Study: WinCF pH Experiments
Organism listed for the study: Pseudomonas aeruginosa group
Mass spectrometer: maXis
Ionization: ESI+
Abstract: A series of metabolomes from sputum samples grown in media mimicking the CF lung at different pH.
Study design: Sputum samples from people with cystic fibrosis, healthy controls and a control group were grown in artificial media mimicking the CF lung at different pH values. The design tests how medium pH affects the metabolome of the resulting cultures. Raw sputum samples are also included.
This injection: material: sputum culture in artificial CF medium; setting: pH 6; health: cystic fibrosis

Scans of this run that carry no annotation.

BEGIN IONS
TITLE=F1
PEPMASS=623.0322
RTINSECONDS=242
129.101 122
140.140 122
147.110 120
189.024 124
220.092 136
239.118 122
353.966 122
456.939 132
477.986 214
531.794 132
540.002 447
558.029 130
607.948 174
623.028 999
END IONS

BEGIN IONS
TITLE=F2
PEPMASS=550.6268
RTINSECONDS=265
118.088 180
145.820 159
159.095 184
183.108 122
235.008 127
235.063 147
271.021 159
307.944 170
315.065 168
414.065 122
415.291 134
495.698 131
548.611 143
550.627 999
END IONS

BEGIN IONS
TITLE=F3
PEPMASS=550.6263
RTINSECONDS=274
95.086 106
264.111 124
281.980 104
298.357 106
310.145 106
341.675 156
346.886 110
353.063 130
371.046 162
437.202 106
506.251 104
509.180 118
548.741 148
550.632 999
END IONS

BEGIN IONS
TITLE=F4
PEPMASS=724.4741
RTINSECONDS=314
174.077 100
299.096 113
304.271 91
347.142 96
393.070 95
400.888 93
424.181 98
437.192 999
438.196 260
439.197 186
513.239 105
551.011 98
606.177 96
640.004 110
END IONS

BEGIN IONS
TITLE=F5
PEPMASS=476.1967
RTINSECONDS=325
125.057 119
154.927 188
195.964 128
231.986 156
232.968 137
252.108 124
252.269 119
319.195 340
320.199 165
337.205 999
337.250 145
338.210 195
353.177 123
355.222 123
END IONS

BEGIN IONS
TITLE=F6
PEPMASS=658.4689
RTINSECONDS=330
96.927 82
129.052 85
129.100 115
203.775 82
244.263 999
245.268 140
265.111 77
339.160 88
424.874 88
437.190 190
452.908 75
475.307 89
490.209 75
617.921 77
END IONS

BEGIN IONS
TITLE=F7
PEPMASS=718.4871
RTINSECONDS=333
118.082 44
125.093 58
173.098 56
193.094 48
213.055 43
262.902 55
304.284 999
304.331 81
305.289 252
306.288 128
316.319 41
326.260 44
437.205 65
650.137 47
END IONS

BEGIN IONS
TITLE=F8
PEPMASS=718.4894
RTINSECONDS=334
122.081 71
162.050 67
184.074 78
302.284 70
304.284 999
304.328 100
305.289 134
305.344 67
382.996 63
389.096 75
437.195 365
438.193 104
446.098 74
549.227 66
END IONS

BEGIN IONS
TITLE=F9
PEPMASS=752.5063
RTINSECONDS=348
97.079 93
184.024 121
190.119 81
337.098 81
340.276 121
410.908 88
431.281 77
436.863 91
437.194 999
438.198 325
438.294 80
439.197 125
444.906 80
649.650 84
END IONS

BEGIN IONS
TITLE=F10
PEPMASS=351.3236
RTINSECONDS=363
54.953 221
91.055 192
109.032 168
122.024 168
127.073 999
129.075 168
135.119 206
136.979 215
184.067 180
190.040 235
197.002 267
213.093 195
239.201 218
327.115 171
END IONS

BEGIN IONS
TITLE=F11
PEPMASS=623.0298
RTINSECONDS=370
245.066 280
246.072 303
253.081 351
288.156 259
295.237 280
335.057 285
341.209 303
412.392 289
475.210 329
477.995 355
493.213 276
540.003 710
545.092 263
623.037 999
END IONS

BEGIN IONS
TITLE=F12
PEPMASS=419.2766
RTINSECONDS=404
102.094 105
123.078 114
132.007 114
139.083 102
149.021 115
149.089 107
184.074 102
270.282 172
306.738 109
317.214 107
333.175 138
378.210 110
391.043 107
419.278 999
END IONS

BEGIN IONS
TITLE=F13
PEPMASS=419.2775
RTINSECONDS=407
112.050 81
143.016 77
171.067 113
184.074 130
198.964 150
217.095 105
242.280 77
293.133 174
305.129 87
319.223 99
333.157 101
366.174 164
395.229 82
419.275 999
END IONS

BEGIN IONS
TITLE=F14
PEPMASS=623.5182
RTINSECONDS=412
121.099 77
219.067 79
320.230 102
321.239 79
323.256 999
324.261 412
325.263 93
337.294 90
345.240 102
355.193 82
359.257 109
477.987 125
483.366 98
540.002 214
END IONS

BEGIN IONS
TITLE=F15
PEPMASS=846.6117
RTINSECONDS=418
55.941 151
115.895 127
184.073 999
186.092 140
487.283 185
491.344 129
544.973 163
546.352 991
547.360 265
548.380 127
564.154 159
565.840 134
644.633 151
843.665 187
END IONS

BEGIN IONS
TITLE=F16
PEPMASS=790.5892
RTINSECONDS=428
124.999 29
133.085 119
177.116 71
183.210 34
184.074 999
185.077 229
221.140 35
227.234 35
309.189 48
315.288 26
316.291 36
605.546 27
605.601 28
790.595 34
END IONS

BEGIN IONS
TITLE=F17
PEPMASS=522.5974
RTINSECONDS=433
165.934 154
195.082 164
209.084 171
233.157 239
278.179 151
298.314 154
304.292 154
360.335 159
403.132 148
414.761 141
421.060 151
426.408 143
442.302 156
522.592 999
END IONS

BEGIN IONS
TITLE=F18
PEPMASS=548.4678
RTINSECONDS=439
106.107 147
119.085 282
143.087 183
168.090 172
195.065 149
219.178 461
220.178 251
270.281 990
270.314 289
271.284 167
304.264 149
373.255 165
413.309 158
548.465 999
END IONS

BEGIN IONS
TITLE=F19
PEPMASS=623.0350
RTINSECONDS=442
167.037 428
191.138 457
199.148 428
237.144 442
249.100 442
257.208 428
271.228 935
282.288 500
319.005 685
425.231 414
426.814 564
475.967 428
540.012 778
623.034 999
END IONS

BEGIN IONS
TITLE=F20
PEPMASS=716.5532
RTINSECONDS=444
133.085 352
177.111 184
184.074 999
217.078 98
261.164 98
309.194 117
353.213 98
413.277 137
419.361 98
503.306 186
504.324 106
504.786 109
546.519 100
577.517 191
END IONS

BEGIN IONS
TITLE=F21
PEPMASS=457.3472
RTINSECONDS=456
127.052 87
144.078 70
168.076 122
175.976 84
179.109 82
340.416 82
379.325 81
382.340 144
383.381 109
392.331 74
438.340 154
438.435 74
439.344 84
457.350 999
END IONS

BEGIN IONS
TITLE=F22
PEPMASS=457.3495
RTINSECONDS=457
94.863 123
114.971 123
144.080 160
162.947 140
189.027 187
210.091 175
272.962 148
378.314 204
382.337 137
383.344 127
392.401 131
393.330 131
438.337 204
457.351 999
END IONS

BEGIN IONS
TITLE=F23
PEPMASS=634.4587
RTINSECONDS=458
118.086 235
146.087 205
189.804 254
221.975 235
251.087 224
279.117 224
283.220 198
285.177 209
301.144 406
303.246 227
304.261 201
439.343 257
627.564 250
634.462 999
END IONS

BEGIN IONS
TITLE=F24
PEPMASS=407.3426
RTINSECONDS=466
105.067 83
124.088 79
147.984 86
164.922 87
173.195 91
184.074 354
185.096 80
202.135 79
264.269 300
266.193 98
305.257 91
332.236 89
364.168 80
407.342 999
END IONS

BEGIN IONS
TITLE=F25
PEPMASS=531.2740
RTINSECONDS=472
103.060 77
119.086 999
120.090 151
135.076 70
155.055 68
178.100 72
237.168 144
305.219 72
325.284 65
337.201 70
351.840 77
355.207 92
381.139 74
507.362 72
END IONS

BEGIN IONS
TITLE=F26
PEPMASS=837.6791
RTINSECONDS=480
52.044 88
103.110 76
184.073 999
185.078 124
186.077 183
247.215 106
283.020 74
313.156 74
314.093 76
327.370 87
366.132 84
376.396 80
540.259 79
579.273 75
END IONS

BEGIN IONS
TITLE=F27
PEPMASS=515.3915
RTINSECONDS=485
105.069 73
132.100 75
147.115 70
166.096 72
177.106 67
184.073 73
196.124 69
215.108 66
229.191 59
384.409 80
397.322 73
511.565 66
513.581 104
515.392 999
END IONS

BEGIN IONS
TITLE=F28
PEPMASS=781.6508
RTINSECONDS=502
124.997 47
146.981 50
184.073 479
339.275 44
382.309 51
421.299 51
423.347 999
423.428 49
424.348 427
425.352 55
426.352 40
439.235 39
600.508 37
723.503 45
END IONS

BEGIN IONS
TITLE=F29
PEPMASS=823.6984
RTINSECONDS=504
126.051 51
184.074 999
185.077 169
186.084 85
204.088 34
365.262 33
423.342 577
424.349 247
425.352 63
564.539 33
573.394 37
616.628 35
628.598 49
820.649 38
END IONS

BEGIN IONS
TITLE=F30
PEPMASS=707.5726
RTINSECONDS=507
145.104 177
169.200 172
184.073 999
185.071 329
185.096 139
249.153 141
322.327 188
347.286 168
377.272 141
564.291 154
564.532 945
565.540 577
566.545 456
644.526 165
END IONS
